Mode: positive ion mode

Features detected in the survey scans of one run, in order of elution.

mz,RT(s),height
991.441,204,1.6e4
922.507,204,3.4e3
933.468,204,3.4e3
933.176,205,1.2e4
881.392,205,7.0e3
202.013,205,5.2e3
203.063,206,1.4e4
388.193,206,8.2e3
805.387,206,4.7e3
640.658,207,7.9e3
933.182,208,5.3e3
723.938,208,1.7e4
986.811,208,4.2e3
904.495,208,1.3e4
724.072,208,1.1e4
904.660,208,9.6e3
678.693,208,9.4e3
279.092,208,7.3e3
678.821,208,6.2e3
648.743,208,4.5e3
986.543,208,4.3e3
775.426,209,2.6e4
775.573,209,1.9e4
648.546,209,4.5e3
678.940,209,3.5e3
835.074,209,1.9e4
834.921,209,1.7e4
304.247,209,8.3e3
359.106,209,8.3e3
458.772,209,4.4e3
331.209,210,8.2e3
668.368,210,4.0e3
668.577,210,3.6e3
668.772,210,3.6e3
98.984,211,4.3e3
188.919,211,1.0e4
318.878,211,9.2e3
280.099,211,5.7e3
763.425,212,4.2e3
657.749,212,4.2e3
623.123,212,4.1e3
543.781,213,6.4e3
193.131,213,5.2e3
622.921,213,3.5e3
544.027,213,9.2e3
719.707,213,6.3e3
724.698,213,6.2e3
199.188,213,4.2e3
177.954,213,4.6e3
167.549,213,3.8e3
678.568,214,6.0e3
678.777,214,5.5e3
847.961,214,4.8e3
678.976,214,4.2e3
819.746,214,3.5e3
648.768,214,5.3e3
126.996,214,3.8e3
359.142,214,7.3e3
897.069,215,4.8e3
272.936,215,6.8e3
815.421,215,6.5e3
747.638,216,4.2e3
695.881,216,1.6e4
476.907,216,1.1e4
706.871,216,8.4e3
714.857,216,8.2e3
613.341,216,5.2e3
747.803,216,4.3e3
256.954,216,3.4e3
815.602,216,7.8e3
236.168,216,5.4e3
217.104,217,3.6e3
218.974,217,3.6e3
149.060,217,1.3e4
199.130,217,5.5e3
295.050,217,4.4e3
646.576,218,2.9e4
861.428,218,8.0e3
656.063,218,5.5e3
703.575,218,5.4e3
655.812,218,3.6e3
646.324,218,1.9e4
312.151,218,4.8e3
760.588,218,6.6e3
371.265,218,3.8e3
234.203,219,3.7e3
768.262,219,3.7e3
921.902,219,4.0e3
768.422,219,5.2e3
279.092,220,7.7e3
737.402,221,1.5e4
884.680,221,1.4e4
884.880,221,1.3e4
884.480,221,1.2e4
737.235,221,1.2e4
885.077,221,8.9e3
884.277,221,5.4e3
885.282,221,5.1e3
743.731,221,4.4e3
743.560,221,3.8e3
